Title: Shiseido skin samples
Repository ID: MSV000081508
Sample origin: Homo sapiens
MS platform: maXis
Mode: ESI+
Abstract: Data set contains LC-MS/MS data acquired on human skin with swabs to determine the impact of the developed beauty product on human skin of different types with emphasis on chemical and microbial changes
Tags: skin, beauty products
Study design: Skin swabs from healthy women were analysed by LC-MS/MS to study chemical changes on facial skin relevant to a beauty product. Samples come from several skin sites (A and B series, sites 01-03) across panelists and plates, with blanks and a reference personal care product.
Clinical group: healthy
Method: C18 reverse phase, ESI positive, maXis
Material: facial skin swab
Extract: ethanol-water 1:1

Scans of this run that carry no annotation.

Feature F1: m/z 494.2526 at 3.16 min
187.1030,78
195.1268,80
217.1089,77
261.1382,107
349.1848,194
393.2092,81
479.2430,96
491.2443,175
492.2478,82
494.2554,1000

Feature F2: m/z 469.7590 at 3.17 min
151.0982,733
153.0597,886
177.1105,867
217.1065,1000
233.0715,723
239.1501,639
283.1732,668
349.1827,758
371.2231,892
391.1946,649

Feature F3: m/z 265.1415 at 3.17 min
173.0669,426
188.1223,313
202.1049,502
207.1371,699
225.1071,325
228.8978,357
247.0955,309
249.1448,550
249.2078,385
265.1423,1000

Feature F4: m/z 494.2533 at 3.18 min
109.0289,84
133.0831,96
217.1012,174
261.1326,157
305.1610,107
437.2353,78
491.2456,115
491.7410,121
492.2428,84
494.2518,1000

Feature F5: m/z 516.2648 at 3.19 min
153.0555,79
217.1011,95
305.1589,96
349.1798,164
394.2207,76
499.2306,55
513.2487,80
513.7515,171
514.2808,74
516.2667,1000

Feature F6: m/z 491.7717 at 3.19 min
125.0609,447
153.0553,758
173.0762,924
177.1095,456
239.1510,576
261.1321,1000
305.1587,445
321.1374,479
365.1768,462
393.2088,755

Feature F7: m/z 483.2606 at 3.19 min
173.0839,563
217.1027,502
261.1368,1000
280.0861,579
292.8945,526
305.1556,875
349.1837,631
350.1774,705
400.2802,478
457.1419,445

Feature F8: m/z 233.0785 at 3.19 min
205.0330,99
207.0573,130
213.1028,137
216.9424,99
221.0695,117
233.0779,1000

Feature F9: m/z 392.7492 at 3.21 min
89.0618,484
133.0854,1000
134.0937,224
166.0923,246
177.1106,376
178.1158,271
221.1390,195
247.1152,254
391.1735,311
391.2062,171

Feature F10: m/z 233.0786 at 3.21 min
109.0636,200
159.0719,237
169.0545,167
177.0570,250
211.0656,207
215.1096,183
233.0786,1000

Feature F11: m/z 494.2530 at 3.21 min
153.0572,721
195.1235,692
217.1022,1000
239.1500,771
241.1090,663
269.1147,642
327.2080,663
371.2378,892
417.2104,671
492.2418,617

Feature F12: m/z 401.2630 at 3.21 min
89.0634,747
133.0844,807
174.0750,640
177.1158,1000
221.1367,854
277.1061,660
353.1027,914
369.0755,693
384.2316,640
392.7330,820

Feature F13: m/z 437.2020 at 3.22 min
89.0867,487
183.1018,473
199.0992,469
233.0706,956
235.0807,469
384.1622,584
403.2081,699
411.1212,473
414.1918,788
435.2533,1000

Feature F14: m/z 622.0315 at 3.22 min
183.0630,89
215.8902,110
253.0916,123
269.9374,109
366.0414,84
415.1779,85
476.0147,109
540.0075,102
548.0358,87
622.0318,1000

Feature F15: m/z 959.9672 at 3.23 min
131.0509,98
385.1523,94
427.9226,89
487.0869,86
664.2836,113
874.2590,113
885.3786,97
902.1823,99
957.9930,122
959.9620,1000

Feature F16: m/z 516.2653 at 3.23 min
153.0631,228
241.1118,264
251.9441,210
258.1316,210
303.8647,214
393.2172,308
507.5032,297
513.2609,222
513.7628,212
516.2634,1000

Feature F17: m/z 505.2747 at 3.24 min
89.0625,425
179.0668,698
181.0535,751
283.1770,404
305.1469,498
383.0901,404
391.1173,502
487.2701,412
502.3131,576
503.1115,1000

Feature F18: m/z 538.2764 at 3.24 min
133.1022,441
175.0684,490
348.1863,421
381.8666,444
383.1161,636
441.5286,421
479.2446,383
519.2633,391
527.4945,498
538.2807,1000

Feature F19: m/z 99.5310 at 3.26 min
87.0036,931
88.1246,181
90.5260,1000
99.5310,810

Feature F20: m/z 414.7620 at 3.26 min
89.0578,284
133.0854,274
158.1287,75
175.0973,82
177.1127,187
205.1387,104
233.0781,1000
234.0796,151
321.1952,73
353.2249,90

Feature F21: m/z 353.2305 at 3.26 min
181.0530,111
238.9973,58
266.0127,64
277.1019,58
285.0689,149
301.0782,70
335.2170,92
351.1666,72
351.2161,118
353.2300,1000

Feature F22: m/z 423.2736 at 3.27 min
119.0678,228
133.0847,1000
148.0508,243
149.0585,499
196.0961,279
199.1268,271
235.1143,226
262.1190,339
400.9634,230
417.2408,301

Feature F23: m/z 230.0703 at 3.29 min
105.0342,213
106.0301,62
150.0639,174
181.0400,172
197.0091,167
212.1030,117
213.1036,68
215.0225,143
225.0631,68
230.0705,1000

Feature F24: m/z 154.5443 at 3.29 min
100.9919,69
101.9930,65
105.0332,1000
106.0380,96
131.9709,62
137.0105,75
142.0187,69
142.9927,65
145.0186,154
148.0117,70

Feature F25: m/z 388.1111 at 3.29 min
109.0306,216
143.1158,194
181.0488,343
191.0720,205
233.9944,190
267.0550,233
285.0667,299
347.9682,190
386.1700,260
388.1088,1000

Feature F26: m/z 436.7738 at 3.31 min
89.0608,1000
133.0866,868
134.0890,315
146.0929,142
166.0880,259
177.1123,584
178.1189,215
283.1828,180
327.2010,245
435.1965,159

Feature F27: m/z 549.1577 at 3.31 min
181.0437,308
208.0634,313
233.0811,409
329.1558,444
337.0999,1000
337.1359,406
398.0785,290
491.2826,285
528.0023,298
549.1542,854

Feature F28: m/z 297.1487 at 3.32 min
133.0628,923
151.0380,568
177.0895,480
211.0732,438
237.0877,263
277.0641,259
279.1410,1000
286.0742,336
295.0745,273
295.1614,438

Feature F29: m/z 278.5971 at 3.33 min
100.0797,346
121.1003,383
186.0737,410
191.1324,359
192.0892,353
205.0846,454
211.0827,302
251.1231,285
267.0938,1000
277.0681,305

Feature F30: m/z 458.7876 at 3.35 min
89.0598,445
133.0868,1000
134.0912,157
177.1121,421
178.1182,106
188.1015,191
210.1145,172
221.1367,181
283.1735,168
428.2698,128

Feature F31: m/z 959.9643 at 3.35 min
193.0553,170
642.6432,158
653.6441,140
661.2242,157
719.4746,164
853.5574,138
892.0361,140
919.7711,141
958.0342,190
959.9638,1000

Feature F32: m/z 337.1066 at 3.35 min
83.0641,400
151.0384,305
163.0663,453
265.0709,305
273.1473,298
300.9318,302
304.0731,365
326.1145,316
328.0788,309
335.1837,1000

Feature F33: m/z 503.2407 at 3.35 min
149.0652,341
321.1256,411
342.8579,346
404.4296,323
420.1098,344
436.2161,344
469.2476,516
472.2573,359
480.2414,1000
480.7370,922

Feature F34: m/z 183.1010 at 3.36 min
79.0214,296
113.9649,506
123.0809,226
141.9590,292
155.1133,257
156.1391,307
159.9662,416
177.9809,195
183.0992,1000

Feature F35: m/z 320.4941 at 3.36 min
89.0610,796
174.0734,522
176.9852,911
177.1066,554
240.1034,1000
277.0965,663
277.1740,471
281.0856,554
284.1601,994
303.0569,542

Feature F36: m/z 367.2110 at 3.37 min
247.8535,49
251.1244,316
252.1324,62
291.1548,62
293.1364,49
309.1678,101
349.1963,88
365.1464,48
365.1920,147
367.2092,1000

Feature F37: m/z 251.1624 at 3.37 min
147.0096,100
165.0915,91
178.9197,103
198.9489,93
200.0435,101
221.0687,91
223.0315,90
234.9518,502
241.0763,92
251.1588,1000

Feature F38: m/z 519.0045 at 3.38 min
221.0240,242
284.2007,169
377.9606,206
451.5004,250
475.2543,167
491.2664,321
498.4907,769
501.1351,167
507.5023,1000
517.4955,209

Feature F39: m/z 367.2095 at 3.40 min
190.0845,64
240.0945,61
251.1297,298
252.1328,95
290.1381,80
291.1678,59
309.1692,143
348.9384,78
365.1957,159
367.2110,1000

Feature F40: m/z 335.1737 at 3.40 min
87.0504,68
153.0573,70
177.0530,86
202.1039,107
233.0731,88
304.0785,71
312.9232,99
321.1236,82
333.0616,1000
335.1772,667

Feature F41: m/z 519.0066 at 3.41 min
87.0987,281
200.0974,378
321.0674,315
379.0376,302
453.9535,317
484.2981,259
498.4935,729
499.0093,283
507.5005,1000
516.6115,307

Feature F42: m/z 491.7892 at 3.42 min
89.0583,308
131.0716,325
133.0872,1000
177.1108,470
199.1302,364
201.1090,244
254.1501,287
265.1562,274
333.0578,265
483.2830,728

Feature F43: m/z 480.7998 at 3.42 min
89.0602,660
113.0698,261
133.0847,1000
171.0611,278
175.0972,305
177.1095,833
243.1585,259
333.2171,318
349.0232,366
456.1216,251

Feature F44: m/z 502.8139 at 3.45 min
89.0610,519
107.0704,140
133.0862,1000
134.0867,171
177.1121,615
188.1030,203
221.1370,236
452.6736,119
483.2770,152
502.8179,117

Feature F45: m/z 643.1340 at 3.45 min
181.0531,150
250.0770,158
333.0597,1000
334.0675,391
335.0567,180
385.1240,174
513.7447,226
548.7524,144
582.3135,146
641.2856,179

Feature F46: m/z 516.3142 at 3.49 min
89.0586,444
124.0789,112
131.0730,106
133.0851,1000
177.1132,562
221.1376,273
243.1508,80
283.1692,99
327.2054,112
441.2634,77

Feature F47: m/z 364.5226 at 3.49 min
133.0895,638
160.0469,481
165.0889,609
177.1127,1000
191.0599,447
216.1394,515
221.1465,409
267.1740,451
306.1570,400
341.1493,511

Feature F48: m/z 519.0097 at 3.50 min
89.0601,1000
117.0925,178
122.0370,137
133.0861,726
177.1119,638
278.1447,133
353.2258,160
388.8769,155
498.4962,485
507.4992,167

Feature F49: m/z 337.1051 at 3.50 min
109.0566,171
128.1099,206
153.0977,223
193.0635,185
261.8791,163
316.2005,199
321.1353,146
327.1736,162
335.1775,211
337.1062,1000

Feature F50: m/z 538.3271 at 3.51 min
89.0598,607
131.0714,95
133.0857,1000
134.0885,108
177.1120,626
199.1235,225
221.1373,300
243.1532,105
265.1641,106
283.1768,121

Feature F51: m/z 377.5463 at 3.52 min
89.0630,1000
133.0841,980
189.0476,537
233.0721,611
240.1076,658
277.0949,705
299.0493,470
357.1085,463
371.8600,377
375.1849,333

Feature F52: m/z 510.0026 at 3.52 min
181.0482,975
305.1553,192
321.9652,150
339.9424,158
346.0333,158
489.1820,162
491.5009,150
498.4897,450
498.9973,280
507.4924,1000

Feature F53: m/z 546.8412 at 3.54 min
89.0602,669
90.0628,255
107.0724,184
133.0856,1000
177.1139,633
188.1006,220
219.1210,171
309.1932,193
538.8370,186
546.8336,165

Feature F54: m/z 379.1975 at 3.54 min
89.0597,936
133.0853,1000
177.1101,507
221.1378,407
239.1515,192
265.1652,152
299.8929,166
320.9080,135
371.2276,144
379.1983,385

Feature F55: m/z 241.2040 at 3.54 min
123.1203,675
125.0962,411
138.9875,662
171.0790,1000
183.0876,609
185.0626,570
195.1234,755
195.1441,516
205.1227,497
205.1602,457

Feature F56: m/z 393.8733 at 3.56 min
89.0617,341
124.0813,139
133.0849,514
177.1127,395
179.1250,162
221.1383,154
232.1296,155
277.0958,212
284.1325,133
393.8745,1000

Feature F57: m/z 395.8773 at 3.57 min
89.0596,410
133.0861,1000
177.1115,324
265.1651,132
283.1736,265
375.1975,133
393.8710,990
394.2012,431
394.2373,177
395.8758,403

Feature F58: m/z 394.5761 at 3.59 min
89.0603,275
102.0708,134
124.0807,99
133.0860,1000
155.1008,106
175.0964,110
177.1115,627
221.1391,202
283.1761,162
327.2043,107

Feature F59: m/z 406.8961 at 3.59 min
89.0587,1000
133.0839,621
166.0897,315
174.0710,622
177.1137,869
189.0416,575
233.0690,748
251.0827,371
277.0948,378
284.1472,265

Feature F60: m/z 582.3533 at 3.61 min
89.0586,542
117.0906,237
133.0868,1000
175.0941,173
177.1111,379
199.1219,178
221.1371,125
283.1786,121
327.2054,126
353.2182,105

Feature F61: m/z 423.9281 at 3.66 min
89.0589,673
102.0694,144
133.0865,1000
155.0999,196
168.1067,106
177.1123,972
199.1239,163
221.1400,110
283.1725,111
327.2039,157

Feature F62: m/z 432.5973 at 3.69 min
89.0593,434
102.0691,184
133.0863,1000
146.0931,85
168.1046,70
177.1124,363
219.1189,60
221.1390,66
283.1781,76
327.1999,101

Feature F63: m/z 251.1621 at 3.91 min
95.0848,31
115.9580,57
123.0454,45
194.9088,47
198.9345,29
204.9386,29
226.9384,80
227.9603,33
234.9554,164
251.1615,1000

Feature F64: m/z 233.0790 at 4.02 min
115.1132,58
152.9320,96
189.0451,98
198.0392,110
209.9505,91
213.1188,103
216.0527,101
225.1140,117
227.9544,62
233.0768,1000

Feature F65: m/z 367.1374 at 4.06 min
177.1222,59
193.1269,67
209.1522,60
299.1131,61
333.0832,73
340.1775,75
349.1210,62
365.1967,73
365.2496,59
367.1362,1000

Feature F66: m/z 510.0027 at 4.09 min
238.8649,198
287.0892,199
287.9763,198
288.1414,204
298.1705,180
321.9275,278
498.4922,412
507.3033,185
507.4944,1000
508.2964,236

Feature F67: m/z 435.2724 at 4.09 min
167.0630,89
183.0844,113
237.1136,94
246.0965,109
308.3634,91
319.1545,108
351.6933,112
401.1114,97
433.2615,259
435.2762,1000

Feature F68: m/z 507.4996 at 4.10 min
261.1125,171
304.1037,146
321.9297,162
349.0646,160
465.4797,164
469.2616,139
487.8210,142
489.0764,169
498.4861,439
507.5029,1000

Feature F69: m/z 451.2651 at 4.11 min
199.0822,87
205.1046,87
263.0827,108
284.8777,105
387.8605,116
396.6835,105
422.0517,88
449.2479,211
449.2826,137
451.2670,1000

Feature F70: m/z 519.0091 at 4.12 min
193.0807,348
222.0519,356
261.1120,1000
303.1584,296
430.1028,290
488.1367,325
498.6045,394
507.5002,713
516.2601,310
517.2789,380

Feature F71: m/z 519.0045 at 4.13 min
103.0694,234
117.0936,199
147.1003,246
288.0954,203
498.4861,248
498.9948,366
507.4980,1000
507.9935,315
517.2698,213
518.9993,211

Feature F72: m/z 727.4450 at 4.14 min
83.0492,81
208.0730,80
257.1547,129
275.0558,66
521.8083,78
537.7957,73
724.4902,92
725.2394,108
725.4265,129
727.4482,1000

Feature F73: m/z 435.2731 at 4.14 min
181.0541,96
184.0952,95
214.1009,87
307.9414,92
329.1252,104
405.0722,90
417.2546,100
433.2230,105
433.2623,335
435.2699,1000

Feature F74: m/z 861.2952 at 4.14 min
107.0490,512
124.0476,469
177.0901,1000
251.0743,689
314.1545,560
406.1057,531
471.6600,550
523.1413,545
529.2386,526
727.9753,555

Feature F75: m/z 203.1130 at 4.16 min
167.0324,281
184.0989,372
184.9521,208
187.9926,453
194.1072,1000
203.1110,613

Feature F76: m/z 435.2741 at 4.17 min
119.0456,78
209.0845,75
235.0888,76
290.1668,77
304.1501,75
357.1952,70
399.2266,75
417.2502,125
433.2605,458
435.2747,1000

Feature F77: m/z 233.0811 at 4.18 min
109.0629,109
178.0048,80
199.9268,174
210.1015,113
217.0780,171
233.0794,1000

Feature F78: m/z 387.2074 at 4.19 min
135.0899,396
182.0749,359
252.9549,449
265.1467,567
307.0488,457
316.8524,400
350.8710,486
369.1995,1000
371.1959,388
385.2002,502

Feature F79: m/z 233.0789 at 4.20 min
139.1048,65
173.0904,67
173.1445,81
173.9880,51
177.0941,47
204.0891,103
213.9212,74
215.0600,44
215.9499,55
233.0789,1000

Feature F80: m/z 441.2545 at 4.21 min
103.0737,349
147.1011,227
173.0800,232
175.1138,215
203.1183,184
274.1959,264
363.1985,298
411.8373,179
438.7560,344
441.2570,1000

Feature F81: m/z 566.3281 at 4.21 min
103.0726,432
124.0820,536
251.1309,417
265.1797,421
275.0898,662
541.9351,464
563.3355,910
564.3044,899
564.3486,1000
566.3365,532

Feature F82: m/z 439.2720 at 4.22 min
87.0474,306
103.0745,1000
133.0872,780
140.0926,308
205.1398,246
249.1707,266
261.1573,260
437.1727,350
437.2187,570
437.2524,288

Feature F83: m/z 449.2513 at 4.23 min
103.0762,1000
147.1063,207
149.0980,224
227.1082,211
279.2838,197
333.1747,228
345.1573,194
370.3917,195
447.2336,250
449.2523,696

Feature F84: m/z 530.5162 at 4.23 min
87.0795,371
139.0723,357
390.1492,357
395.4745,344
414.3024,338
417.2194,334
480.4795,423
493.8238,420
498.4965,354
507.4990,1000

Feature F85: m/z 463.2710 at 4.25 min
103.0765,177
117.0937,181
133.0844,223
151.0875,206
233.1169,174
261.1501,223
330.0191,184
446.8643,171
460.7877,229
463.2727,1000

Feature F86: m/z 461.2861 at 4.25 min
80.0546,543
103.0754,1000
133.0851,642
145.0992,417
199.0973,700
287.1263,394
300.1570,456
370.8694,409
429.3792,468
459.2548,610

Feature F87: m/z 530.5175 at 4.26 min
176.1073,481
226.1441,778
261.0998,519
287.6915,681
319.0682,487
403.2162,497
432.5201,476
475.2674,497
507.5011,1000
513.8267,551

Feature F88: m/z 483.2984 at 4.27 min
103.0743,1000
117.0902,309
123.0448,164
133.0852,309
147.1013,188
205.1494,159
209.1291,139
312.1872,164
446.8636,145
481.2654,225

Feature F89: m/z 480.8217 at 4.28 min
103.0759,871
133.0837,616
147.1048,625
190.1511,500
297.1816,1000
380.9237,466
428.7267,444
464.8818,448
471.1305,422
479.2855,737

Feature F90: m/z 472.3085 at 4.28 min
103.0745,1000
104.0797,302
147.1029,522
177.1106,275
209.0475,500
263.0812,379
301.0928,568
409.0808,300
411.0568,262
470.2773,793

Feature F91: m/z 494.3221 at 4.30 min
89.0606,617
103.0736,986
117.0909,647
133.0850,1000
147.1023,681
161.1161,278
234.1203,285
345.2030,314
410.4066,314
492.2703,305

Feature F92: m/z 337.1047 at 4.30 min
117.1228,124
160.1160,84
231.8680,75
260.8706,82
284.8929,74
288.1538,77
304.1810,76
335.1770,307
335.2223,276
337.1034,1000

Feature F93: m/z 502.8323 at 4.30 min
89.0599,284
103.0769,1000
133.0866,779
147.1033,487
235.1556,269
249.1712,265
363.1940,265
377.2090,319
417.2504,313
490.4679,284

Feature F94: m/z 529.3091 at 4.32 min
103.0759,265
133.0864,187
147.1014,176
160.0723,100
177.1116,129
239.1353,135
484.8320,92
516.4957,85
526.8054,202
529.3091,1000

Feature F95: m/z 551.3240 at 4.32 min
103.0741,159
113.0365,49
133.0814,51
173.1151,64
177.1118,91
534.3332,52
548.8386,96
549.2994,152
549.3452,156
551.3240,1000

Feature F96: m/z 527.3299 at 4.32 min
103.0749,1000
117.0910,475
133.0845,287
147.1035,578
161.1145,263
173.0955,354
177.1135,325
205.1433,275
525.3004,314
527.3320,599

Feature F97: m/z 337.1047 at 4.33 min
107.0857,105
109.0250,94
131.1062,137
146.0596,78
209.0821,83
282.8929,79
289.1439,84
335.1887,163
335.2312,222
337.1039,1000

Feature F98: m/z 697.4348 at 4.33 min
177.1089,34
183.1156,44
282.1711,42
309.1238,34
332.0989,34
371.1992,34
422.1739,36
447.2013,34
695.4235,56
697.4331,1000

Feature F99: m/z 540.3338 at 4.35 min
95.0118,288
117.0904,592
147.1041,255
293.1627,279
424.4908,257
481.7807,294
498.4898,1000
507.4953,818
510.0033,228
537.3266,275

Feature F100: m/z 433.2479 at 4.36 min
125.0935,549
189.1072,513
209.0786,498
245.1359,1000
277.1465,871
375.2110,575
389.1953,498
401.2289,549
415.2479,803
417.2521,529

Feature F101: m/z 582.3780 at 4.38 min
89.0612,409
103.0730,538
117.0908,1000
147.1010,642
173.0988,359
177.1133,571
371.1401,283
579.3545,408
580.3480,380
580.8336,272

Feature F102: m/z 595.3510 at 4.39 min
103.0745,157
133.0864,151
147.1036,261
253.1714,148
317.7334,123
504.3092,133
573.3345,118
592.3439,146
593.3444,281
595.3447,1000

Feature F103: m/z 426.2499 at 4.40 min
103.0740,388
133.0883,80
147.1026,228
202.1216,89
221.1407,87
256.0218,98
329.8926,91
423.7404,180
424.2780,85
426.2518,1000

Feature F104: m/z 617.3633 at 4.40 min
103.0755,320
133.0853,182
147.1007,191
177.1143,102
177.1334,117
485.7009,79
602.6354,79
614.8830,203
615.3772,172
617.3587,1000

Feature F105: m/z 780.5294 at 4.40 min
115.0786,170
187.1029,180
237.1595,198
268.9868,237
333.1330,205
392.2091,162
665.7684,153
710.7811,232
777.9451,290
780.5349,1000

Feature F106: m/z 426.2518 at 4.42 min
103.0739,1000
105.0788,409
117.0906,670
147.1031,409
173.0986,402
195.1349,505
209.1363,337
253.1523,388
257.0536,388
416.2544,423

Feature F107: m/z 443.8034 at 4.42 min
103.0750,933
104.0785,298
117.0918,789
133.0869,390
140.1003,271
147.0997,500
161.1140,287
177.1134,1000
180.1030,332
235.1557,308

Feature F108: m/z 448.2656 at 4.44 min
89.0623,89
103.0765,375
117.0921,95
131.1033,86
133.0836,119
177.1082,99
231.1385,153
343.1835,88
445.7730,107
448.2612,1000

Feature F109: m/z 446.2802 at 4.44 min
103.0760,1000
117.0927,380
133.0853,614
147.1019,481
160.0864,266
162.1059,280
175.1337,352
199.0986,258
224.1325,270
446.2845,399

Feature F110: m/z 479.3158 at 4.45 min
103.0759,1000
117.0900,331
131.0725,146
133.0843,245
147.1021,454
161.1175,350
177.1093,231
191.1296,122
477.2436,139
477.2830,218

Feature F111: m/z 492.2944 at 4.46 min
89.0578,61
103.0753,330
117.0916,125
133.0861,247
147.1019,202
161.1176,61
489.2864,94
489.8118,180
490.3091,142
492.2929,1000

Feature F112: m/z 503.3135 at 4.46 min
101.0638,102
103.0750,1000
104.0783,69
117.0919,133
133.0880,286
147.1025,308
177.1133,202
443.2764,72
452.5409,64
503.3149,92

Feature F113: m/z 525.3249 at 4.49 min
87.0825,171
103.0753,1000
117.0919,521
133.0847,424
147.1019,780
161.1165,305
177.1111,302
191.1246,178
235.1525,157
523.2741,197

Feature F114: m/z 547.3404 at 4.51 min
103.0747,1000
117.0913,297
133.0879,141
147.1013,636
161.1180,155
173.0952,218
177.1106,182
221.1380,104
239.1686,126
544.8187,180

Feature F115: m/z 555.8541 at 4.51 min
103.0760,875
117.0897,344
133.0855,316
147.1019,1000
161.1176,215
177.1113,261
191.1275,236
553.3773,173
553.8728,248
555.8472,716

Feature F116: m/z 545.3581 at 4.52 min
89.0602,286
103.0759,1000
117.0905,647
133.0872,486
147.0989,256
161.1184,362
177.1137,335
209.1360,231
543.3196,592
543.8256,400

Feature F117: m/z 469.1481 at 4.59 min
89.0611,156
102.0711,79
133.0829,100
147.1045,87
201.1093,81
221.1412,83
279.1612,135
466.2554,124
466.9361,99
469.1475,1000

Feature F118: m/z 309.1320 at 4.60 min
99.0805,91
144.0541,59
202.1108,59
223.1284,83
231.0512,62
291.8776,69
292.1492,70
293.2138,117
307.1874,88
309.1318,1000
